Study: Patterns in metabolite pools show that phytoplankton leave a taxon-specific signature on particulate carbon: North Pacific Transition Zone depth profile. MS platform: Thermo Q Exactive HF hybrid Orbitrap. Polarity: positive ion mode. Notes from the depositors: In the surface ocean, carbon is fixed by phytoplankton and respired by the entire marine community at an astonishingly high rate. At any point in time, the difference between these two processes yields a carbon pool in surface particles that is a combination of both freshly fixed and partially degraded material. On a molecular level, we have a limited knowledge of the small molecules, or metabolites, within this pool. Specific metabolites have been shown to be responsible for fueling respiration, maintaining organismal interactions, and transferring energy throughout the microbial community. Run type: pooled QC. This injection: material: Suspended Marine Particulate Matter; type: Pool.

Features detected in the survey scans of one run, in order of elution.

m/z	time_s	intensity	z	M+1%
115.051	5	2.2e5	-	-
127.050	5	1.6e5	-	-
73.040	5	1.1e5	-	-
124.040	5	1.1e5	-	-
146.081	5	8.5e4	-	-
259.148	5	1.7e5	-	-
155.082	5	1.7e5	-	-
128.071	5	1.6e5	-	-
174.113	5	1.6e5	-	-
157.097	5	1.5e5	-	-
160.097	5	1.5e5	-	-
126.092	5	1.4e5	-	-
133.097	5	1.4e5	-	-
169.097	5	1.3e5	-	-
145.097	5	1.2e5	-	-
162.076	5	1.1e5	-	-
141.102	5	1.0e5	-	-
126.055	5	9.0e4	-	-
186.149	5	8.0e4	-	-
140.071	5	7.3e4	-	-
158.081	5	6.2e4	-	-
71.061	5	5.7e4	-	-
152.118	5	4.9e4	-	-
153.139	6	2.0e5	-	-
438.193	6	1.5e5	-	-
227.564	6	1.1e5	-	-
117.102	6	8.9e4	-	-
165.139	6	7.2e4	-	-
104.107	6	6.5e4	-	-
180.045	7	2.1e5	-	-
73.077	7	9.7e4	-	-
365.104	7	8.3e4	-	-
410.161	7	8.1e4	-	-
212.033	8	8.1e4	-	-
389.207	8	4.7e4	-	-
166.975	8	4.0e4	-	-
153.045	9	7.3e4	-	-
422.184	9	6.2e4	-	-
364.212	9	3.6e4	-	-
427.026	10	1.1e5	-	-
271.144	10	1.1e5	-	-
449.265	10	9.1e4	-	-
456.307	10	4.9e4	-	-
146.998	10	4.6e4	-	-
373.995	10	4.1e4	-	-
367.094	10	3.9e4	-	-
339.264	11	1.2e5	-	-
380.174	11	1.1e5	-	-
520.355	11	1.0e5	1	40
465.260	11	7.5e4	-	-
211.108	11	5.6e4	-	-
192.989	11	5.1e4	-	-
430.282	11	4.8e4	-	-
338.093	11	4.7e4	-	-
507.291	11	3.7e4	-	-
280.121	12	6.3e4	-	-
273.181	12	3.7e4	-	-
237.946	13	2.0e5	-	-
357.968	13	1.8e5	-	-
381.239	13	1.3e5	-	-
221.898	13	1.1e5	-	-
358.234	13	9.2e4	-	-
359.966	13	8.6e4	-	-
403.025	13	8.2e4	-	-
122.060	13	8.2e4	-	-
288.207	13	7.6e4	-	-
291.069	13	4.6e4	-	-
398.217	13	4.5e4	-	-
316.176	13	4.2e4	-	-
241.943	13	3.5e4	-	-
384.978	14	1.9e5	-	-
239.944	14	1.7e5	-	-
383.400	14	1.3e5	1	30
106.066	14	1.3e5	-	-
398.265	14	1.1e5	-	-
386.977	14	9.7e4	-	-
430.037	14	9.2e4	-	-
394.190	14	8.5e4	-	-
433.255	14	6.6e4	-	-
302.223	14	6.2e4	-	-
336.148	14	5.6e4	-	-
405.024	14	4.7e4	-	-
176.025	14	4.4e4	-	-
274.165	14	3.7e4	-	-
400.992	15	1.5e5	-	-
339.921	15	7.4e4	-	-
286.212	15	6.4e4	-	-
585.082	15	3.4e4	-	-
285.181	15	1.4e5	-	-
300.195	15	1.2e5	-	-
323.174	15	7.2e4	-	-
323.269	15	7.0e4	-	-
341.919	15	4.6e4	-	-
451.280	15	4.2e4	-	-
211.300	15	4.2e4	-	-
273.254	15	3.9e4	-	-
275.160	15	3.4e4	-	-
212.895	15	3.4e4	-	-
324.217	15	3.3e4	-	-
280.169	15	3.2e4	-	-
194.093	15	3.1e4	-	-
299.161	15	3.1e4	-	-
213.094	17	1.5e5	-	-
207.018	17	1.4e5	-	-
122.547	17	7.0e4	-	-
150.091	17	4.5e4	-	-
310.061	17	3.3e4	-	-
225.123	17	3.3e4	-	-
195.088	17	6.2e4	-	-
242.284	17	3.2e4	-	-
131.107	17	3.2e4	-	-
382.201	18	7.7e4	-	-
260.150	18	4.9e4	-	-
297.160	18	4.6e4	-	-
170.129	18	4.2e4	-	-
97.065	18	3.2e4	-	-
193.144	18	3.1e4	-	-
181.014	19	7.7e4	-	-
120.081	19	5.0e4	-	-
242.223	19	4.2e4	-	-
136.112	20	4.5e4	-	-
179.064	20	3.8e4	-	-
130.065	21	1.2e5	-	-
166.144	21	6.0e4	-	-
536.166	21	5.0e4	-	-
209.013	21	5.0e4	-	-
144.081	21	3.9e4	-	-
152.071	22	4.0e4	-	-
294.010	23	3.6e4	-	-
316.285	23	2.9e4	-	-
213.094	24	1.3e5	-	-
138.091	24	4.0e4	-	-
272.150	24	3.8e4	-	-
184.108	24	3.0e4	-	-
244.133	25	4.9e4	-	-
204.124	25	4.4e4	-	-
222.149	25	3.8e4	-	-
280.169	25	3.3e4	-	-
221.129	26	4.5e4	-	-
179.126	26	3.7e4	-	-
191.128	27	9.3e4	-	-
206.129	27	3.4e4	-	-
356.280	28	8.3e4	-	-
166.109	28	4.2e4	-	-
382.223	28	3.3e4	-	-
164.093	29	3.3e4	-	-
229.119	29	4.7e4	-	-
356.938	29	2.9e4	-	-
149.117	30	1.5e5	-	-
166.117	30	3.7e4	-	-
211.300	30	3.1e4	-	-
442.970	30	3.1e4	-	-
147.055	30	3.0e4	-	-
208.155	31	5.6e4	-	-
117.091	31	3.3e4	-	-
155.107	31	3.0e4	-	-
274.274	32	3.9e4	-	-
203.129	32	3.4e4	-	-
192.138	32	3.3e4	-	-
106.053	33	3.6e4	-	-
191.164	33	3.4e4	-	-
148.039	33	3.1e4	-	-
149.060	34	3.4e4	-	-
97.065	35	3.1e4	-	-
199.181	36	4.9e4	-	-
456.156	36	3.6e4	-	-
100.059	37	3.4e4	-	-
179.064	37	3.0e4	-	-
194.093	40	3.6e4	-	-
154.086	40	3.4e4	-	-
150.128	41	3.5e4	-	-
288.145	41	3.3e4	-	-
172.181	42	7.1e4	-	-
152.118	42	3.7e4	-	-
177.055	42	3.2e4	-	-
249.124	42	3.2e4	-	-
316.285	42	4.1e4	-	-
158.097	42	4.0e4	-	-
155.107	43	3.2e4	-	-
213.094	44	1.4e5	-	-
227.565	44	3.1e4	-	-
277.199	45	3.5e4	-	-
123.117	45	3.2e4	-	-
179.126	45	3.0e4	-	-
284.295	45	3.0e4	-	-
186.222	45	3.0e4	-	-
357.099	46	1.8e5	-	-
172.153	46	3.1e4	-	-
98.080	46	3.0e4	-	-
201.113	46	2.9e4	-	-
152.071	47	3.8e4	-	-
313.996	48	5.6e4	-	-
219.124	48	4.4e4	-	-
140.126	48	3.3e4	-	-
145.097	48	3.1e4	-	-
244.264	50	4.3e4	-	-
117.091	50	3.9e4	-	-
161.082	50	3.8e4	-	-
256.166	50	3.8e4	-	-
183.113	50	3.6e4	-	-
